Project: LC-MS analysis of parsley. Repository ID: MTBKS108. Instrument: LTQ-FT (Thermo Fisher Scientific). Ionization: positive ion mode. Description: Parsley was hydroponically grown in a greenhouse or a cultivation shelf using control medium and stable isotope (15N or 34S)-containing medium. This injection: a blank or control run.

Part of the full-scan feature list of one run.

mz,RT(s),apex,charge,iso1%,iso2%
789.814,5988,6.0e3,-,-,-
502.635,5991,1.8e4,-,-,-
425.308,5991,1.1e4,-,-,-
343.266,5991,9.2e3,-,-,-
666.582,5993,1.1e4,-,-,-
328.275,5993,9.4e3,-,-,-
502.631,5995,2.0e4,-,-,-
430.317,5997,8.4e3,-,-,-
1105.759,5999,1.9e4,-,-,-
368.601,5999,9.8e3,-,-,-
425.303,5999,9.6e3,-,-,-
460.744,5999,9.5e3,-,-,-
512.272,5999,6.2e3,-,-,-
950.830,5999,5.3e3,-,-,-
1250.148,6001,1.2e4,-,-,-
675.597,6001,5.4e3,-,-,-
283.282,6003,1.3e4,-,-,-
642.576,6003,1.3e4,-,-,-
1252.152,6003,7.7e3,-,-,-
487.361,6006,1.9e4,-,-,-
509.405,6006,1.2e4,-,-,-
966.823,6006,1.1e4,-,-,-
641.548,6006,7.9e3,-,-,-
310.311,6008,1.7e4,-,-,-
345.282,6008,1.6e4,-,-,-
371.101,6008,1.5e4,-,-,-
512.416,6008,1.4e4,-,-,-
688.575,6008,1.0e4,-,-,-
1275.041,6009,1.9e4,-,-,-
957.127,6009,1.6e4,-,-,-
517.371,6009,1.1e4,-,-,-
855.544,6009,1.0e4,-,-,-
670.708,6009,1.0e4,-,-,-
1266.135,6009,9.9e3,-,-,-
810.704,6009,9.5e3,-,-,-
663.466,6009,8.9e3,-,-,-
637.541,6009,8.7e3,-,-,-
698.249,6009,8.4e3,-,-,-
952.049,6009,8.0e3,-,-,-
358.368,6011,2.0e4,-,-,-
350.267,6011,1.7e4,-,-,-
655.551,6011,1.7e4,-,-,-
966.825,6011,1.3e4,-,-,-
449.942,6011,1.2e4,-,-,-
674.594,6011,1.2e4,-,-,-
556.442,6011,1.1e4,-,-,-
839.570,6011,1.1e4,-,-,-
465.379,6011,1.1e4,-,-,-
341.251,6011,8.9e3,-,-,-
659.513,6011,8.9e3,-,-,-
670.541,6011,8.8e3,-,-,-
922.668,6011,8.3e3,-,-,-
840.145,6013,2.0e4,-,-,-
368.583,6013,2.0e4,-,-,-
468.389,6013,1.7e4,-,-,-
473.345,6013,1.5e4,-,-,-
522.227,6013,1.3e4,-,-,-
1221.956,6013,1.2e4,-,-,-
892.658,6013,1.1e4,-,-,-
805.608,6013,1.0e4,-,-,-
717.537,6013,7.3e3,-,-,-
520.591,6013,7.0e3,-,-,-
1042.872,6015,2.0e4,-,-,-
496.421,6015,1.7e4,-,-,-
368.590,6015,1.7e4,-,-,-
984.831,6015,1.6e4,1,71,-
552.853,6015,1.5e4,-,-,-
844.672,6015,1.3e4,-,-,-
691.050,6015,1.2e4,-,-,-
817.639,6015,1.1e4,-,-,-
519.963,6015,1.1e4,-,-,-
451.363,6015,1.1e4,-,-,-
644.494,6015,1.1e4,-,-,-
220.332,6015,1.0e4,-,-,-
689.516,6015,9.3e3,-,-,-
327.590,6015,8.9e3,-,-,-
510.437,6017,2.0e4,-,-,-
1216.999,6017,2.0e4,1,92,-
754.641,6017,1.8e4,-,-,-
759.594,6017,1.5e4,-,-,-
502.595,6017,1.5e4,-,-,-
745.538,6017,1.4e4,-,-,-
906.674,6017,1.3e4,-,-,-
844.087,6017,1.1e4,-,-,-
516.725,6017,1.1e4,-,-,-
1333.083,6019,2.0e4,1,72,-
554.463,6019,1.8e4,-,-,-
670.547,6019,1.8e4,-,-,-
802.625,6019,1.7e4,-,-,-
425.296,6019,1.7e4,-,-,-
502.621,6019,1.5e4,-,-,-
394.919,6019,1.5e4,-,-,-
684.561,6019,1.4e4,-,-,-
517.594,6019,1.4e4,-,-,-
657.534,6019,1.3e4,-,-,-
830.656,6019,1.2e4,-,-,-
449.380,6019,1.2e4,-,-,-
890.680,6019,1.1e4,-,-,-
712.594,6019,1.1e4,-,-,-
1222.959,6019,1.1e4,-,-,-
663.456,6019,9.2e3,-,-,-
127.336,6019,8.7e3,-,-,-
951.795,6019,7.3e3,-,-,-
327.614,6019,6.3e3,-,-,-
728.589,6021,1.9e4,-,-,-
612.505,6021,1.9e4,-,-,-
480.172,6021,1.7e4,-,-,-
1276.043,6021,1.7e4,-,-,-
568.479,6021,1.6e4,-,-,-
1164.915,6021,1.5e4,-,-,-
668.568,6021,1.4e4,-,-,-
421.353,6021,1.3e4,-,-,-
904.694,6021,1.3e4,-,-,-
452.395,6021,1.2e4,-,-,-
1188.966,6021,1.1e4,-,-,-
615.486,6021,1.0e4,-,-,-
643.522,6021,8.1e3,-,-,-
611.605,6024,1.8e4,-,-,-
466.410,6024,1.7e4,-,-,-
438.379,6024,1.7e4,-,-,-
772.616,6024,1.6e4,-,-,-
610.525,6024,1.2e4,-,-,-
747.565,6024,1.2e4,-,-,-
517.469,6024,1.2e4,-,-,-
847.655,6024,1.1e4,-,-,-
564.882,6024,1.0e4,-,-,-
814.663,6024,9.3e3,-,-,-
642.557,6024,6.3e3,-,-,-
832.636,6026,2.1e4,-,-,-
345.282,6026,1.9e4,-,-,-
561.634,6026,1.8e4,-,-,-
628.195,6026,1.5e4,-,-,-
682.583,6026,1.4e4,-,-,-
654.541,6026,1.3e4,-,-,-
527.429,6026,1.1e4,-,-,-
440.267,6026,1.1e4,-,-,-
967.823,6026,8.2e3,-,-,-
1163.911,6028,1.5e4,-,-,-
747.864,6028,1.4e4,-,-,-
448.539,6028,1.2e4,-,-,-
1280.996,6028,1.2e4,-,-,-
677.482,6028,1.2e4,-,-,-
1202.983,6028,1.1e4,-,-,-
481.456,6028,1.1e4,-,-,-
254.089,6028,9.8e3,-,-,-
860.668,6030,2.0e4,-,-,-
791.593,6030,1.9e4,-,-,-
786.632,6030,1.7e4,-,-,-
742.605,6030,1.5e4,-,-,-
1101.917,6030,1.4e4,-,-,-
749.423,6030,1.3e4,-,-,-
589.428,6030,1.3e4,-,-,-
691.497,6030,1.2e4,-,-,-
220.329,6030,1.2e4,-,-,-
721.508,6030,1.1e4,-,-,-
1014.842,6030,1.0e4,-,-,-
198.185,6030,1.0e4,-,-,-
705.513,6030,1.0e4,-,-,-
422.384,6030,9.0e3,-,-,-
816.641,6032,1.6e4,-,-,-
1130.925,6032,1.4e4,-,-,-
596.510,6032,1.4e4,-,-,-
920.690,6032,1.4e4,-,-,-
1305.055,6032,1.2e4,-,-,-
992.746,6032,1.1e4,-,-,-
614.391,6032,9.8e3,-,-,-
631.474,6032,9.6e3,-,-,-
800.647,6034,1.4e4,-,-,-
654.552,6034,1.2e4,-,-,-
580.515,6034,1.1e4,-,-,-
313.310,6034,7.2e3,-,-,-
517.346,6035,1.7e4,-,-,-
684.563,6035,1.5e4,-,-,-
1391.125,6035,1.5e4,-,-,-
740.625,6035,1.0e4,-,-,-
839.572,6035,9.5e3,-,-,-
626.521,6037,2.0e4,-,-,-
638.557,6037,1.8e4,-,-,-
811.520,6037,9.2e3,-,-,-
738.573,6037,8.0e3,-,-,-
640.537,6039,1.8e4,-,-,-
1043.876,6039,1.5e4,-,-,-
656.600,6039,1.4e4,-,-,-
352.321,6039,1.1e4,-,-,-
502.615,6039,9.6e3,-,-,-
726.609,6039,9.3e3,-,-,-
628.478,6039,8.1e3,-,-,-
639.536,6039,7.3e3,-,-,-
788.610,6041,1.9e4,1,47,-
368.592,6041,1.8e4,-,-,-
614.298,6041,1.8e4,-,-,-
603.445,6041,1.5e4,-,-,-
609.532,6041,1.2e4,-,-,-
560.176,6041,1.2e4,-,-,-
327.601,6041,1.2e4,-,-,-
955.861,6041,9.8e3,-,-,-
483.398,6041,9.5e3,-,-,-
527.073,6043,1.5e4,-,-,-
670.712,6043,1.4e4,-,-,-
795.545,6043,1.3e4,-,-,-
1047.830,6043,1.3e4,1,64,-
635.413,6043,1.0e4,-,-,-
932.727,6043,9.8e3,-,-,-
849.636,6043,9.8e3,-,-,-
888.698,6043,9.0e3,-,-,-
691.445,6043,8.5e3,-,-,-
954.829,6043,8.2e3,-,-,-
1159.960,6045,1.9e4,-,-,-
963.534,6045,1.6e4,-,-,-
450.224,6045,1.4e4,-,-,-
424.306,6045,1.3e4,-,-,-
426.288,6045,1.2e4,-,-,-
520.581,6045,1.1e4,-,-,-
949.829,6045,1.0e4,-,-,-
1072.886,6045,1.0e4,-,-,-
687.546,6045,9.5e3,-,-,-
710.614,6045,7.6e3,-,-,-
934.704,6045,7.2e3,-,-,-
953.844,6047,1.9e4,-,-,-
407.279,6047,1.9e4,-,-,-
846.653,6047,1.7e4,-,-,-
527.432,6047,1.5e4,-,-,-
870.725,6047,9.5e3,-,-,-
735.522,6047,7.4e3,-,-,-
790.565,6047,6.8e3,-,-,-
718.474,6049,1.6e4,-,-,-
450.788,6049,1.2e4,-,-,-
559.419,6049,1.1e4,-,-,-
688.574,6049,8.5e3,-,-,-
989.786,6051,1.3e4,-,-,-
1279.998,6051,8.2e3,-,-,-
844.672,6051,7.9e3,-,-,-
591.387,6053,1.9e4,-,-,-
465.379,6053,1.8e4,-,-,-
614.366,6053,1.5e4,-,-,-
698.578,6053,1.3e4,-,-,-
695.398,6053,1.2e4,-,-,-
892.655,6053,1.2e4,-,-,-
874.684,6053,1.2e4,-,-,-
658.570,6053,1.1e4,-,-,-
516.727,6055,1.2e4,-,-,-
641.557,6055,1.0e4,-,-,-
614.269,6055,9.9e3,-,-,-
518.567,6055,8.9e3,-,-,-
327.587,6055,8.7e3,-,-,-
466.265,6055,5.3e3,-,-,-
628.196,6057,1.9e4,-,-,-
1122.441,6057,1.4e4,-,-,-
371.228,6057,1.4e4,-,-,-
752.559,6057,1.4e4,-,-,-
448.540,6057,1.3e4,-,-,-
890.679,6057,1.1e4,-,-,-
729.593,6057,8.8e3,-,-,-
618.457,6057,6.4e3,-,-,-
774.593,6060,2.0e4,-,-,-
812.684,6060,1.9e4,-,-,-
701.553,6060,1.9e4,-,-,-
1042.873,6060,1.8e4,-,-,-
604.406,6060,9.3e3,-,-,-
920.691,6060,9.0e3,-,-,-
755.644,6060,7.1e3,-,-,-
1100.914,6062,2.0e4,-,-,-
368.583,6062,1.7e4,-,-,-
612.505,6062,1.7e4,-,-,-
443.334,6062,1.7e4,-,-,-
249.206,6062,1.0e4,-,-,-
520.589,6062,9.8e3,-,-,-
355.303,6062,7.8e3,-,-,-
750.988,6064,1.4e4,-,-,-
614.282,6064,1.1e4,-,-,-
814.662,6064,9.8e3,-,-,-
703.211,6064,9.4e3,3,121,-
519.568,6064,8.5e3,-,-,-
745.584,6064,7.5e3,-,-,-
327.201,6066,2.0e4,-,-,-
619.439,6066,1.8e4,-,-,-
448.260,6066,1.3e4,-,-,-
644.474,6066,1.1e4,-,-,-
691.446,6066,1.0e4,-,-,-
668.599,6066,9.8e3,-,-,-
391.284,6066,9.3e3,-,-,-
931.737,6066,7.4e3,-,-,-
451.070,6068,1.4e4,-,-,-
663.457,6068,1.2e4,-,-,-
1130.924,6068,1.1e4,-,-,-
954.831,6068,1.0e4,-,-,-
510.493,6068,9.5e3,-,-,-
520.213,6070,1.6e4,-,-,-
638.557,6070,1.6e4,-,-,-
772.616,6070,1.5e4,-,-,-
888.696,6070,1.3e4,-,-,-
547.361,6070,1.3e4,-,-,-
713.574,6070,9.5e3,-,-,-
716.531,6070,8.6e3,-,-,-
526.419,6070,8.2e3,-,-,-
425.311,6072,2.0e4,-,-,-
327.201,6072,1.8e4,-,-,-
450.321,6072,1.4e4,-,-,-
558.585,6072,1.2e4,-,-,-
989.787,6072,1.1e4,-,-,-
524.453,6072,1.1e4,-,-,-
401.290,6072,9.0e3,-,-,-
669.603,6072,8.7e3,-,-,-
965.822,6073,1.6e4,-,-,-
520.966,6073,1.4e4,-,-,-
426.288,6073,1.2e4,-,-,-
565.605,6073,1.0e4,-,-,-
449.380,6073,9.8e3,-,-,-
198.185,6073,9.7e3,-,-,-
716.552,6075,2.0e4,-,-,-
377.326,6075,2.0e4,1,36,-
926.788,6075,1.6e4,-,-,-
1122.424,6075,1.4e4,-,-,-
833.638,6075,8.6e3,-,-,-
720.565,6075,8.4e3,-,-,-
1288.090,6075,6.7e3,-,-,-
458.279,6075,6.6e3,-,-,-
680.480,6077,1.3e4,-,-,-
747.867,6077,1.0e4,-,-,-
892.658,6077,1.0e4,-,-,-
953.842,6079,2.0e4,-,-,-
582.494,6079,1.7e4,-,-,-
643.521,6079,1.1e4,-,-,-
368.589,6081,1.8e4,-,-,-
422.290,6081,1.8e4,-,-,-
427.245,6081,1.4e4,-,-,-
555.466,6083,2.0e4,-,-,-
405.264,6083,1.9e4,-,-,-
452.394,6083,1.4e4,-,-,-
682.584,6083,1.3e4,-,-,-
609.536,6083,1.1e4,-,-,-
436.306,6083,1.0e4,-,-,-
430.317,6083,9.0e3,-,-,-
327.599,6083,8.0e3,-,-,-
516.232,6085,1.9e4,-,-,-
960.961,6085,1.8e4,-,-,-
608.546,6085,1.6e4,-,-,-
450.787,6085,1.3e4,-,-,-
422.299,6085,1.1e4,-,-,-
481.457,6085,1.1e4,-,-,-
440.267,6085,1.0e4,-,-,-
327.590,6085,1.0e4,-,-,-
647.470,6085,9.3e3,-,-,-
805.609,6085,8.2e3,-,-,-
271.187,6085,6.5e3,-,-,-
425.304,6087,2.0e4,-,-,-
564.277,6087,1.4e4,-,-,-
770.635,6087,8.2e3,-,-,-
1072.882,6087,7.4e3,-,-,-
706.583,6089,1.2e4,-,-,-
1047.829,6089,1.1e4,-,-,-
671.547,6089,1.0e4,-,-,-
591.387,6089,1.0e4,-,-,-
407.279,6089,1.0e4,-,-,-
658.572,6089,9.9e3,-,-,-
1163.912,6089,9.8e3,-,-,-
1392.129,6089,8.6e3,-,-,-
1129.406,6091,2.0e4,-,-,-
520.088,6091,2.0e4,-,-,-
566.570,6091,1.6e4,-,-,-
421.353,6091,1.5e4,-,-,-
559.886,6091,1.4e4,-,-,-
519.962,6091,1.3e4,-,-,-
127.336,6091,1.1e4,-,-,-
562.512,6093,1.8e4,-,-,-
556.277,6093,1.5e4,-,-,-
850.252,6093,1.0e4,-,-,-
1346.399,6093,1.0e4,-,-,-
964.716,6093,8.3e3,-,-,-
731.569,6093,7.4e3,-,-,-
327.594,6095,1.2e4,-,-,-
616.478,6095,1.1e4,-,-,-
537.577,6095,9.2e3,-,-,-
953.830,6095,9.1e3,-,-,-
328.275,6095,8.1e3,-,-,-
460.724,6097,1.7e4,-,-,-
832.636,6097,1.7e4,-,-,-
643.512,6097,1.6e4,-,-,-
655.551,6097,1.4e4,-,-,-
449.380,6097,1.2e4,-,-,-
614.499,6097,8.3e3,-,-,-
341.251,6097,5.9e3,-,-,-
1118.871,6099,1.9e4,-,-,-
1122.441,6099,1.3e4,-,-,-
701.571,6099,1.0e4,-,-,-
1105.870,6099,8.3e3,-,-,-
253.086,6101,2.0e4,-,-,-
555.466,6101,1.8e4,-,-,-
1266.137,6101,1.7e4,-,-,-
608.546,6101,1.4e4,-,-,-
509.405,6101,1.3e4,-,-,-
641.556,6101,1.1e4,-,-,-
848.515,6101,8.4e3,-,-,-
688.573,6103,1.3e4,-,-,-
924.269,6103,8.8e3,-,-,-
480.813,6105,1.7e4,-,-,-
638.557,6105,1.6e4,-,-,-
691.045,6105,1.5e4,-,-,-
844.085,6105,1.4e4,-,-,-
702.537,6105,1.4e4,-,-,-
